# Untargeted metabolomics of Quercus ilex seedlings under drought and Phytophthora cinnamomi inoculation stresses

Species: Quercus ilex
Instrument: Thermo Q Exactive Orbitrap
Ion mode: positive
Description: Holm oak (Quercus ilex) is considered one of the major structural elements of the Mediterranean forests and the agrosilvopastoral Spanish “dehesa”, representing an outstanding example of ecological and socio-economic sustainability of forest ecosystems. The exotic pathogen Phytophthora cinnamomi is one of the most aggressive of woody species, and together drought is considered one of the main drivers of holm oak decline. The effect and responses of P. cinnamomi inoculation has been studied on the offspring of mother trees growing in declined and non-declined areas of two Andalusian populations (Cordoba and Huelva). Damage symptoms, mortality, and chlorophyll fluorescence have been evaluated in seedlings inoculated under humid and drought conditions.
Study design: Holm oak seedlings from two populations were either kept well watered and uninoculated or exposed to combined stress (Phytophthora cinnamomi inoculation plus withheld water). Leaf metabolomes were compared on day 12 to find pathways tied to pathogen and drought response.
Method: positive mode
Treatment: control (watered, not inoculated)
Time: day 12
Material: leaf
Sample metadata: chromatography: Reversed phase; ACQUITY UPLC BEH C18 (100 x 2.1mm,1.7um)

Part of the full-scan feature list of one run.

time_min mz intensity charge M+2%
4.70 161.1322 2.5e6 - -
4.70 388.2534 2.3e6 - -
4.70 163.1114 2.3e6 - -
4.70 429.2088 2.3e6 - -
4.70 394.2306 2.2e6 - -
4.70 123.0802 1.5e6 - -
4.70 481.2271 1.3e6 - -
4.70 155.0700 1.3e6 - -
4.70 95.0853 1.2e6 - -
4.71 227.1637 5.6e6 1 -
4.71 197.0806 4.1e6 - -
4.71 549.1935 3.7e6 1 -
4.71 225.1092 3.2e6 1 -
4.71 185.1169 3.2e6 - -
4.71 295.1148 3.0e6 - -
4.71 195.0987 2.8e6 - -
4.71 273.1328 2.7e6 - -
4.71 325.1389 2.1e6 - -
4.71 155.1064 1.9e6 - -
4.71 207.0987 1.8e6 - -
4.71 173.1170 1.7e6 - -
4.71 373.1467 1.4e6 - -
4.71 195.1376 1.2e6 - -
4.71 129.0907 1.2e6 - -
4.71 446.1440 1.2e6 - -
4.71 475.1783 1.1e6 - -
4.73 267.1563 9.2e6 - -
4.73 165.0544 8.4e6 1 -
4.73 231.0648 5.6e6 - -
4.73 262.2009 3.7e6 - -
4.73 191.1427 3.6e6 1 -
4.73 358.1490 3.4e6 - -
4.73 265.1424 3.3e6 - -
4.73 167.1427 2.6e6 - -
4.73 121.1009 2.4e6 - -
4.73 377.1450 2.0e6 - -
4.73 427.1568 1.7e6 - -
4.73 119.0853 1.7e6 - -
4.73 356.2538 1.5e6 - -
4.73 410.2619 1.3e6 - -
4.73 290.2322 1.1e6 - -
4.73 521.1831 1.1e6 - -
4.73 378.2357 1.1e6 - -
4.74 123.1166 9.3e6 1 -
4.74 211.1300 8.4e6 1 -
4.74 239.1638 8.2e6 1 -
4.74 147.1166 5.8e6 1 -
4.74 432.2585 4.7e6 1 -
4.74 458.2225 4.3e6 - -
4.74 465.0655 4.2e6 1 -
4.74 145.1009 4.1e6 - -
4.74 369.1902 3.3e6 1 -
4.74 171.1165 2.8e6 - -
4.74 441.1963 2.6e6 - -
4.74 440.1122 2.4e6 - -
4.74 466.2274 2.4e6 1 -
4.74 406.1743 2.2e6 - -
4.74 425.1411 1.9e6 - -
4.74 203.1275 1.7e6 - -
4.74 222.0826 1.3e6 - -
4.74 633.1079 1.3e6 - -
4.74 261.0366 1.2e6 - -
4.74 178.0859 1.2e6 - -
4.74 425.1565 1.2e6 - -
4.74 444.2066 1.1e6 - -
4.75 390.1153 5.7e6 - -
4.75 385.1599 4.7e6 1 -
4.75 213.0774 3.4e6 2 -
4.75 327.1433 1.7e6 - -
4.75 487.0476 1.1e6 - -
4.77 413.2139 6.8e6 1 -
4.77 206.0809 5.3e6 1 -
4.77 408.2586 4.3e6 - -
4.77 263.0886 3.4e6 - -
4.77 371.1671 3.3e6 1 -
4.77 507.2041 2.7e6 1 -
4.77 507.2405 2.2e6 - -
4.77 223.0962 2.2e6 - -
4.77 241.1066 1.6e6 - -
4.77 369.1514 1.1e6 - -
4.78 163.0387 1.3e6 - -
4.79 407.1443 5.1e6 - -
4.79 401.1588 2.3e6 - -
4.79 373.1827 2.3e6 1 -
4.79 145.0855 2.1e6 - -
4.79 409.1101 2.0e6 - -
4.79 283.0810 1.2e6 - -
4.79 389.2164 1.2e6 - -
4.81 373.1124 8.4e6 1 -
4.81 355.1018 6.8e6 1 -
4.81 516.2643 5.0e6 1 -
4.81 255.0803 4.9e6 2 -
4.81 335.1331 4.8e6 1 -
4.81 317.1379 3.3e6 1 -
4.81 345.1440 3.2e6 - -
4.81 129.0543 2.9e6 - -
4.81 563.1725 2.5e6 1 -
4.81 509.1629 1.6e6 - -
4.81 191.0910 1.4e6 - -
4.81 435.1854 1.4e6 - -
4.81 315.0706 1.4e6 - -
4.81 524.1180 1.2e6 - -
4.81 334.2219 1.2e6 - -
4.81 558.2175 1.2e6 - -
4.82 417.1725 9.2e6 1 -
4.82 443.0967 8.7e6 1 -
4.82 123.0438 3.0e6 - -
4.82 309.1176 2.3e6 - -
4.82 273.0753 2.1e6 - -
4.82 481.2271 1.3e6 - -
4.82 147.0649 1.1e6 - -
4.83 419.1517 4.9e6 - -
4.85 149.0959 4.3e6 1 -
4.85 498.3641 2.7e6 - -
4.85 365.1590 2.5e6 - -
4.85 422.1075 2.3e6 - -
4.85 549.1936 2.2e6 1 -
4.85 325.1390 2.2e6 - -
4.85 544.2380 1.5e6 - -
4.86 431.0966 3.0e6 - -
4.86 252.0862 2.9e6 - -
4.86 467.1519 1.9e6 - -
4.86 329.1589 1.8e6 - -
4.86 521.1834 1.6e6 - -
4.86 505.2250 1.3e6 1 -
4.87 207.0624 4.7e6 - -
4.87 225.1481 3.3e6 1 -
4.87 340.1022 2.2e6 - -
4.87 387.2007 2.0e6 - -
4.87 497.1621 1.9e6 - -
4.87 437.1412 1.8e6 1 -
4.87 272.1852 1.7e6 - -
4.87 441.1960 1.7e6 - -
4.87 207.0987 1.6e6 - -
4.87 406.2430 1.6e6 - -
4.87 371.2057 1.4e6 - -
4.87 429.1727 1.1e6 - -
4.87 443.1882 1.1e6 - -
4.87 191.1064 1.1e6 - -
4.89 405.1724 1.0e7 1 -
4.89 409.1099 9.0e6 1 -
4.89 404.1545 8.1e6 - -
4.89 211.1689 7.2e6 1 -
4.89 369.1174 5.5e6 - -
4.89 211.0962 4.6e6 1 -
4.89 219.1013 2.4e6 - -
4.89 429.2089 1.7e6 1 -
4.89 125.0959 1.5e6 - -
4.89 579.2039 1.5e6 1 -
4.89 394.2307 1.2e6 - -
4.89 91.0539 1.2e6 - -
4.89 247.1172 1.1e6 - -
4.89 447.1469 1.0e6 - -
4.90 593.1644 3.2e6 - -
4.90 211.1298 2.3e6 1 -
4.90 195.1377 1.5e6 - -
4.90 347.1485 1.3e6 - -
4.90 411.1624 1.2e6 - -
4.91 434.2013 7.5e6 1 -
4.91 439.1569 7.3e6 1 -
4.91 473.1986 6.7e6 1 -
4.91 135.1166 6.4e6 - -
4.91 184.0965 3.9e6 - -
4.91 373.1828 2.4e6 - -
4.91 503.2091 2.4e6 - -
4.91 390.1301 2.3e6 - -
4.91 492.1833 2.1e6 - -
4.91 311.1484 1.7e6 - -
4.91 475.0904 1.7e6 - -
4.91 557.1832 1.6e6 - -
4.91 485.1985 1.5e6 - -
4.91 470.2014 1.3e6 - -
4.91 446.1439 1.3e6 - -
4.91 433.2057 1.1e6 - -
4.93 127.1115 1.9e6 - -
4.93 239.0889 1.6e6 - -
4.93 609.2145 1.6e6 - -
4.93 217.1069 1.2e6 - -
4.94 137.0959 9.7e6 1 -
4.94 109.1010 9.4e6 1 -
4.94 355.2109 7.2e6 - -
4.94 408.2586 6.2e6 - -
4.94 155.1064 5.6e6 - -
4.94 373.2215 4.9e6 1 -
4.94 223.0937 3.6e6 - -
4.94 119.0853 3.0e6 - -
4.94 267.1223 3.0e6 - -
4.94 605.2195 2.9e6 - -
4.94 414.1965 2.8e6 - -
4.94 436.2899 2.7e6 - -
4.94 292.2303 2.3e6 - -
4.94 600.2642 2.0e6 - -
4.94 583.4532 1.7e6 - -
4.94 475.1836 1.6e6 - -
4.94 265.1406 1.5e6 - -
4.94 225.1846 1.1e6 - -
4.94 379.1594 1.1e6 - -
4.95 307.1148 5.9e6 - -
4.95 303.1335 5.7e6 1 -
4.95 422.1438 4.1e6 - -
4.95 227.1638 4.1e6 1 -
4.95 249.1457 3.4e6 - -
4.95 305.0652 2.7e6 - -
4.95 195.1014 2.2e6 - -
4.95 167.0700 2.1e6 - -
4.95 267.1562 1.9e6 - -
4.95 437.2350 1.8e6 - -
4.95 107.0489 1.8e6 - -
4.95 285.1328 1.6e6 - -
4.95 444.1431 1.1e6 - -
4.95 199.0598 1.1e6 - -
4.97 355.1722 5.4e6 - -
4.97 165.0544 2.2e6 - -
4.97 95.0853 2.1e6 - -
4.97 350.2168 1.9e6 - -
4.97 471.3535 1.4e6 - -
4.97 333.1903 1.3e6 - -
4.97 465.1608 1.3e6 - -
4.98 359.1695 7.3e6 - -
4.98 114.0912 4.3e6 - -
4.98 475.1204 3.5e6 - -
4.98 381.1516 2.0e6 - -
4.98 93.0697 1.3e6 - -
4.98 260.2330 1.3e6 - -
4.98 443.0965 1.2e6 - -
4.99 123.1166 6.7e6 - -
4.99 181.0858 4.4e6 - -
4.99 531.2039 4.0e6 1 -
4.99 428.1757 3.6e6 - -
4.99 213.0728 1.6e6 - -
4.99 179.1064 1.4e6 - -
4.99 271.0850 1.4e6 - -
4.99 227.1249 1.4e6 - -
4.99 191.0911 1.3e6 - -
4.99 221.0780 1.2e6 - -
5.01 515.1866 3.4e6 - -
5.01 395.1307 3.1e6 - -
5.01 297.0941 3.0e6 1 -
5.01 242.1747 2.8e6 - -
5.01 359.0755 2.2e6 - -
5.01 537.1684 1.9e6 - -
5.01 475.2145 1.6e6 1 -
5.01 335.1233 1.5e6 - -
5.01 317.1129 1.5e6 - -
5.01 397.1700 1.2e6 - -
5.01 307.1286 1.1e6 - -
5.01 141.0908 1.1e6 - -
5.02 437.1412 8.3e6 1 -
5.02 219.1006 6.0e6 1 -
5.02 257.1016 5.0e6 1 -
5.02 147.0438 4.4e6 1 -
5.02 210.1098 3.7e6 - -
5.02 414.1964 2.8e6 - -
5.02 425.1412 2.5e6 - -
5.02 170.1173 2.4e6 - -
5.02 587.1938 1.9e6 - -
5.02 295.1649 1.7e6 - -
5.02 309.0964 1.7e6 - -
5.02 188.1278 1.5e6 - -
5.02 225.1092 1.4e6 - -
5.02 292.1387 1.4e6 - -
5.02 283.0809 1.2e6 - -
5.02 432.1858 1.2e6 - -
5.03 291.0972 7.4e6 - -
5.03 487.2142 6.6e6 1 -
5.03 465.2325 3.0e6 - -
5.03 551.1866 2.5e6 - -
5.03 457.2037 1.8e6 - -
5.03 232.1904 1.7e6 - -
5.03 425.1776 1.3e6 - -
5.05 172.1329 7.1e6 1 -
5.05 194.1148 4.7e6 1 -
5.05 313.0791 2.1e6 - -
5.05 185.1170 2.1e6 - -
5.05 267.1564 2.0e6 - -
5.05 345.1440 2.0e6 - -
5.05 136.9893 1.5e6 - -
5.06 477.1935 4.9e6 - -
5.06 226.1410 4.4e6 1 -
5.06 273.0753 4.0e6 - -
5.06 187.1326 2.0e6 - -
5.06 436.1227 1.8e6 - -
5.06 417.1514 1.6e6 1 -
5.06 195.0651 1.1e6 - -
5.07 267.1223 7.9e6 - -
5.07 557.1833 6.9e6 1 -
5.07 371.1671 6.8e6 1 -
5.07 193.1585 6.7e6 - -
5.07 443.1669 4.6e6 - -
5.07 175.1478 2.8e6 - -
5.07 251.1613 2.6e6 - -
5.07 491.1727 2.4e6 1 -
5.07 427.1932 1.9e6 - -
5.07 438.2116 1.8e6 - -
5.07 317.1016 1.7e6 - -
5.07 503.0789 1.5e6 - -
5.07 267.1673 1.2e6 - -
5.09 107.0853 6.9e6 1 -
5.09 481.0969 6.5e6 1 -
5.09 153.0907 6.3e6 - -
5.09 371.2058 5.7e6 - -
5.09 137.0959 5.2e6 - -
5.09 121.1009 4.8e6 1 -
5.09 505.1307 4.7e6 - -
5.09 473.1688 4.4e6 - -
5.09 173.1322 3.5e6 - -
5.09 213.1118 3.2e6 - -
5.09 111.0802 2.7e6 - -
5.09 434.2741 2.6e6 - -
5.09 332.2062 2.6e6 - -
5.09 163.1478 2.4e6 - -
5.09 442.1278 2.2e6 - -
5.09 487.1933 2.2e6 - -
5.09 353.1952 2.0e6 - -
5.09 303.0131 1.8e6 - -
5.09 125.0959 1.8e6 - -
5.09 477.1571 1.7e6 - -
5.09 475.1937 1.6e6 1 -
5.09 319.0443 1.6e6 - -
5.09 517.2246 1.5e6 - -
5.09 227.0911 1.2e6 - -
5.09 223.1689 1.1e6 - -
5.09 221.1144 1.1e6 - -
5.09 223.1326 1.1e6 - -
5.10 123.0802 8.0e6 1 -
5.10 95.0853 7.8e6 - -
5.10 179.1427 6.9e6 1 -
5.10 449.2889 6.5e6 1 -
5.10 113.0594 6.5e6 - -
5.10 165.1271 6.2e6 1 -
5.10 270.2059 5.5e6 1 -
5.10 515.1882 5.3e6 1 -
5.10 510.2326 4.6e6 - -
5.10 193.0857 4.2e6 1 -
5.10 147.1165 4.0e6 - -
5.10 239.1638 3.8e6 - -
5.10 249.1456 3.3e6 - -
5.10 227.1637 3.0e6 - -
5.10 165.0907 3.0e6 - -
5.10 127.0751 2.9e6 - -
5.10 105.0697 2.1e6 - -
5.10 85.0646 1.7e6 - -
5.10 427.1731 1.7e6 - -
5.10 151.1478 1.6e6 - -
5.10 451.1568 1.5e6 - -
5.10 249.0430 1.4e6 - -
5.10 331.1534 1.3e6 - -
5.10 241.0677 1.1e6 - -
5.11 211.1299 4.8e6 1 -
5.11 315.0705 4.1e6 - -
5.11 331.1282 3.0e6 - -
5.11 493.1883 2.8e6 1 -
5.11 501.1359 2.8e6 - -
5.11 523.1914 2.6e6 1 -
5.11 182.1173 2.3e6 - -
5.11 496.1805 2.3e6 - -
5.11 151.0751 2.1e6 - -
5.11 171.1376 1.8e6 - -
5.11 535.1414 1.7e6 - -
5.11 153.0179 1.4e6 - -
5.11 439.1570 1.3e6 - -
5.11 473.1976 1.2e6 - -
5.11 461.1624 1.1e6 - -
5.13 191.0911 7.0e6 - -
5.13 208.1176 6.2e6 - -
5.13 258.1332 3.6e6 - -
5.13 131.0700 3.5e6 - -
5.13 428.1756 3.3e6 - -
5.13 263.0886 2.0e6 - -
5.13 321.1175 1.9e6 - -
5.13 479.1525 1.7e6 1 -
5.13 387.2006 1.3e6 - -
5.13 181.0492 1.3e6 - -
5.13 434.2013 1.3e6 - -
5.14 423.1854 8.9e6 1 -
5.14 441.1959 6.7e6 1 -
5.14 335.1331 4.4e6 1 -
5.14 240.0750 2.9e6 - -
5.14 275.0433 1.9e6 - -
5.14 405.1743 1.7e6 - -
5.14 485.1986 1.7e6 1 -
5.14 286.1645 1.3e6 - -
5.15 251.1271 4.5e6 - -
5.15 557.1831 4.0e6 - -
5.15 401.1588 3.1e6 - -
5.15 551.1864 2.9e6 - -
5.15 486.2537 2.0e6 - -
5.15 419.1693 1.8e6 - -
5.15 552.2197 1.4e6 - -
5.15 381.1535 1.3e6 - -
5.15 237.1117 1.3e6 - -
5.17 197.0806 8.4e6 1 -
5.17 404.1545 8.0e6 1 -
5.17 404.2273 7.2e6 1 -
5.17 369.1175 6.0e6 - -
5.17 179.0699 6.0e6 - -
5.17 105.0333 5.2e6 - -
5.17 387.1280 1.6e6 - -
5.17 420.1282 1.6e6 - -
5.17 432.2585 1.3e6 - -
